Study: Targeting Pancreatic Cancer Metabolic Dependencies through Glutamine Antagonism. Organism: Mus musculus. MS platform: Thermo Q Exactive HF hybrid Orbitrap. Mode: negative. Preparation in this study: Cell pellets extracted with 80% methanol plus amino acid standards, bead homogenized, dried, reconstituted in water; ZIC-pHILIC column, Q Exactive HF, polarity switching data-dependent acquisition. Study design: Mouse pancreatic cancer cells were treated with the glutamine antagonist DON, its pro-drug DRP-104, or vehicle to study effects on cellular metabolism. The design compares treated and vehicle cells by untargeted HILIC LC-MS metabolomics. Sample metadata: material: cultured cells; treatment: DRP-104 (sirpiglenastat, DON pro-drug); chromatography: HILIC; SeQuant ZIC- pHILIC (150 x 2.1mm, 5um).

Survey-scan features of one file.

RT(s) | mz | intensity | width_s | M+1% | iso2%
981 | 77.9949 | 3.0e4 | 11 | - | -
981 | 78.0176 | 3.0e4 | 13 | - | -
981 | 121.9062 | 2.9e4 | 13 | - | -
983 | 80.9640 | 9.2e4 | 12 | - | -
983 | 158.9431 | 7.0e4 | 79 | - | -
983 | 87.0076 | 5.7e4 | 11 | - | -
983 | 121.8845 | 3.4e4 | 7 | - | -
984 | 117.0181 | 1.1e5 | 12 | - | -
984 | 162.9593 | 6.3e4 | 23 | - | -
985 | 133.0131 | 6.0e4 | 86 | - | -
985 | 127.8965 | 3.0e4 | 14 | - | -
985 | 78.0167 | 2.7e4 | 5 | - | -
988 | 87.0076 | 5.1e4 | 69 | - | -
988 | 169.0974 | 3.8e4 | 25 | - | -
989 | 94.9964 | 1.0e5 | 11 | - | -
989 | 96.9857 | 4.6e4 | 22 | - | -
989 | 91.0365 | 4.4e4 | 40 | - | -
989 | 78.9707 | 3.3e4 | 9 | - | -
989 | 172.9980 | 2.8e4 | 14 | - | -
990 | 77.9685 | 2.9e4 | 33 | - | -
990 | 220.8990 | 2.9e4 | 66 | - | -
992 | 167.0563 | 2.8e4 | 43 | - | -
993 | 91.0052 | 4.7e4 | 27 | - | -
993 | 185.0807 | 2.7e4 | 52 | - | -
994 | 286.0124 | 3.1e4 | 212 | - | -
996 | 80.9640 | 9.6e4 | 9 | - | -
996 | 390.1144 | 7.1e4 | 19 | 16 | -
996 | 173.9567 | 5.3e4 | 32 | - | -
996 | 121.8845 | 3.6e4 | 14 | - | -
997 | 134.8643 | 1.6e5 | 52 | - | -
998 | 136.8615 | 3.3e4 | 100 | - | -
1000 | 94.9960 | 9.6e4 | 9 | - | -
1000 | 91.0365 | 4.2e4 | 9 | - | -
1000 | 78.9705 | 2.9e4 | 9 | - | -
1000 | 77.9939 | 2.8e4 | 12 | - | -
1000 | 121.9059 | 2.8e4 | 20 | - | -
1002 | 80.9640 | 9.2e4 | 7 | - | -
1002 | 121.8616 | 2.8e4 | 15 | - | -
1004 | 404.0936 | 1.0e5 | 13 | 18 | -
1004 | 190.9717 | 8.4e4 | 19 | - | -
1005 | 376.0989 | 1.9e5 | 15 | 11 | -
1005 | 191.0679 | 6.9e4 | 10 | - | -
1005 | 339.1990 | 5.3e4 | 104 | - | -
1006 | 121.8841 | 3.7e4 | 11 | - | -
1006 | 78.9453 | 2.8e4 | 18 | - | -
1008 | 82.9530 | 5.1e4 | 236 | - | -
1008 | 622.9889 | 4.2e4 | 15 | 18 | -
1009 | 164.9588 | 2.7e4 | 13 | - | -
1011 | 601.0072 | 5.0e4 | 18 | 14 | -
1011 | 121.8855 | 3.6e4 | 16 | - | -
1011 | 121.8629 | 2.7e4 | 20 | - | -
1011 | 121.9079 | 2.7e4 | 16 | - | -
1012 | 116.9817 | 5.1e4 | 24 | - | -
1013 | 127.9833 | 4.2e4 | 24 | - | -
1013 | 129.0178 | 3.6e4 | 23 | - | -
1013 | 78.0177 | 2.7e4 | 20 | - | -
1013 | 240.8699 | 2.7e4 | 32 | - | -
1014 | 204.0328 | 1.1e5 | 16 | 12 | -
1014 | 362.0831 | 8.0e4 | 12 | 14 | -
1014 | 91.0053 | 4.4e4 | 18 | - | -
1014 | 121.9067 | 2.7e4 | 21 | - | -
1016 | 80.9640 | 9.5e4 | 15 | - | -
1016 | 248.0227 | 8.2e4 | 19 | - | -
1019 | 91.0369 | 4.3e4 | 41 | - | -
1019 | 96.9858 | 3.8e4 | 22 | - | -
1019 | 121.8845 | 3.1e4 | 16 | - | -
1020 | 147.0285 | 3.0e4 | 35 | - | -
1021 | 80.9640 | 9.0e4 | 8 | - | -
1021 | 116.9331 | 6.2e4 | 644 | - | -
1023 | 190.9702 | 4.6e4 | 17 | - | -
1023 | 78.9708 | 2.8e4 | 44 | - | -
1023 | 76.9813 | 2.7e4 | 36 | - | -
1024 | 94.9959 | 9.5e4 | 15 | - | -
1024 | 164.9589 | 2.9e4 | 25 | - | -
1025 | 96.9856 | 3.3e4 | 8 | - | -
1025 | 114.9007 | 3.2e4 | 31 | - | -
1025 | 155.9455 | 3.2e4 | 22 | - | -
1025 | 185.0810 | 3.1e4 | 139 | - | -
1027 | 94.9624 | 9.0e4 | 15 | - | -
1027 | 208.9337 | 5.4e4 | 35 | - | -
1027 | 174.9540 | 5.2e4 | 22 | - | -
1028 | 166.0926 | 2.7e4 | 33 | - | -
1029 | 114.9005 | 3.3e4 | 85 | - | -
1029 | 121.8875 | 3.3e4 | 16 | - | -
1031 | 127.9825 | 5.1e4 | 40 | - | -
1033 | 170.0199 | 5.3e4 | 28 | - | -
1033 | 419.0872 | 5.3e4 | 28 | 27 | -
1033 | 172.9988 | 3.9e4 | 25 | - | -
1035 | 169.0974 | 4.5e4 | 44 | - | -
1035 | 172.9171 | 2.9e4 | 19 | - | -
1036 | 185.0814 | 2.9e4 | 12 | - | -
1041 | 128.0350 | 4.5e4 | 41 | - | -
1041 | 77.9685 | 3.1e4 | 37 | - | -
1041 | 236.9205 | 3.0e4 | 199 | - | -
1041 | 121.8891 | 2.9e4 | 12 | - | -
1045 | 94.9913 | 5.4e4 | 8 | 10 | 53
1045 | 74.0237 | 3.3e4 | 91 | - | -
1049 | 94.9962 | 1.1e5 | 43 | - | -
1052 | 80.9640 | 8.9e4 | 11 | - | -
1057 | 91.0364 | 4.3e4 | 21 | - | -
1057 | 96.9856 | 2.8e4 | 9 | - | -
1061 | 158.9432 | 8.2e4 | 126 | - | -
1061 | 166.0146 | 2.8e4 | 12 | - | -
1069 | 162.9592 | 1.6e5 | 50 | - | -
1069 | 94.9964 | 1.1e5 | 23 | - | -
1069 | 94.9631 | 9.2e4 | 7 | - | -
1069 | 127.9835 | 3.9e4 | 5 | - | -
1069 | 172.9169 | 3.8e4 | 5 | - | -
1070 | 131.0814 | 1.7e5 | 21 | - | -
1070 | 169.0974 | 5.0e4 | 23 | - | -
1073 | 80.9640 | 8.8e4 | 16 | - | -
1073 | 170.0203 | 3.3e4 | 8 | - | -
1074 | 94.9626 | 1.1e5 | 12 | - | -
1074 | 91.0052 | 4.6e4 | 19 | - | -
1076 | 121.8914 | 2.9e4 | 8 | - | -
1077 | 94.9959 | 1.0e5 | 16 | - | -
1077 | 172.9977 | 4.7e4 | 31 | - | -
1078 | 121.8900 | 2.9e4 | 19 | - | -
1080 | 209.0083 | 8.0e4 | 15 | - | -
1080 | 313.9301 | 2.8e4 | 52 | - | -
1082 | 165.0186 | 1.4e5 | 27 | - | -
1084 | 121.8915 | 3.2e4 | 24 | - | -
1086 | 96.9589 | 1.4e5 | 77 | - | -
1088 | 91.0369 | 4.4e4 | 24 | - | -
1092 | 114.9350 | 2.0e5 | 19 | - | -
1092 | 126.9038 | 1.5e5 | 470 | - | -
1092 | 166.0152 | 2.9e4 | 27 | - | -
1093 | 94.9627 | 1.1e5 | 27 | - | -
1093 | 91.0054 | 4.8e4 | 20 | - | -
1093 | 93.0176 | 3.1e4 | 14 | - | -
1093 | 133.0135 | 2.7e4 | 23 | - | -
1095 | 94.9963 | 1.1e5 | 23 | - | -
1096 | 121.8923 | 3.1e4 | 8 | - | -
1097 | 224.9150 | 7.6e4 | 216 | - | -
1099 | 172.9990 | 5.0e4 | 23 | - | -
1099 | 128.0360 | 3.3e4 | 14 | - | -
1100 | 127.9834 | 5.2e4 | 23 | - | -
1100 | 172.9167 | 5.1e4 | 23 | - | -
1100 | 116.9049 | 3.4e4 | 20 | - | -
1100 | 116.9507 | 3.3e4 | 23 | - | -
1100 | 121.8893 | 3.2e4 | 7 | - | -
1100 | 76.9569 | 2.8e4 | 23 | - | -
1100 | 76.9814 | 2.7e4 | 24 | - | -
1101 | 139.0059 | 1.5e5 | 93 | - | -
1101 | 155.9456 | 4.4e4 | 47 | - | -
1104 | 258.9025 | 2.7e4 | 145 | - | -
1105 | 129.0121 | 3.6e4 | 163 | - | -
1107 | 121.8920 | 3.0e4 | 5 | - | -
1107 | 192.9105 | 2.8e4 | 69 | - | -
1108 | 170.0198 | 5.7e4 | 43 | - | -
1108 | 169.0974 | 5.1e4 | 36 | - | -
1108 | 77.9685 | 3.9e4 | 60 | - | -
1110 | 94.9626 | 1.2e5 | 13 | - | -
1110 | 127.9825 | 5.6e4 | 16 | - | -
1110 | 116.9042 | 4.0e4 | 18 | - | -
1110 | 121.8906 | 3.3e4 | 5 | - | -
1112 | 114.9350 | 2.0e5 | 35 | - | -
1114 | 94.9960 | 1.2e5 | 12 | - | -
1114 | 117.9274 | 1.0e5 | 63 | - | -
1114 | 116.9500 | 3.9e4 | 16 | - | -
1114 | 121.8927 | 3.2e4 | 13 | - | -
1114 | 76.9810 | 3.1e4 | 16 | - | -
1114 | 166.0917 | 3.1e4 | 16 | - | -
1114 | 143.9143 | 3.0e4 | 68 | - | -
1115 | 111.0075 | 7.5e4 | 28 | - | -
1115 | 121.8945 | 3.3e4 | 7 | - | -
1115 | 99.9244 | 3.2e4 | 105 | - | -
1115 | 121.9166 | 2.8e4 | 5 | - | -
1117 | 172.9992 | 4.4e4 | 8 | - | -
1117 | 91.0371 | 3.3e4 | 9 | - | -
1120 | 172.9169 | 5.4e4 | 11 | - | -
1120 | 127.9834 | 5.0e4 | 11 | - | -
1120 | 91.0056 | 3.9e4 | 12 | - | -
1120 | 116.9050 | 3.3e4 | 11 | - | -
1120 | 76.9570 | 2.7e4 | 11 | - | -
1121 | 94.9625 | 1.1e5 | 13 | - | -
1121 | 74.0236 | 3.2e4 | 133 | - | -
1121 | 121.8917 | 2.9e4 | 5 | - | -
1123 | 77.9685 | 3.5e4 | 15 | - | -
1124 | 128.0350 | 5.2e4 | 122 | - | -
1126 | 167.0569 | 2.8e4 | 19 | - | -
1128 | 94.9914 | 6.4e4 | 34 | - | -
1130 | 155.9460 | 6.3e4 | 49 | - | -
1131 | 94.9627 | 1.2e5 | 11 | - | -
1131 | 172.9156 | 6.5e4 | 18 | - | -
1131 | 292.8907 | 4.7e4 | 345 | - | -
1131 | 91.0051 | 4.4e4 | 18 | - | -
1131 | 154.9111 | 3.0e4 | 18 | - | -
1131 | 76.9566 | 2.9e4 | 18 | - | -
1132 | 158.9431 | 6.7e4 | 50 | - | -
1132 | 170.0200 | 5.4e4 | 61 | - | -
1132 | 166.0143 | 3.1e4 | 16 | - | -
1138 | 118.9504 | 2.9e4 | 64 | - | -
1140 | 154.9810 | 3.1e4 | 28 | - | -
1142 | 195.9051 | 1.3e5 | 26 | - | -
1142 | 111.0075 | 5.4e4 | 22 | - | -
1142 | 93.0176 | 3.6e4 | 30 | - | -
1142 | 121.8932 | 3.0e4 | 11 | - | -
1143 | 117.9274 | 1.2e5 | 14 | - | -
1143 | 77.9685 | 3.5e4 | 18 | - | -
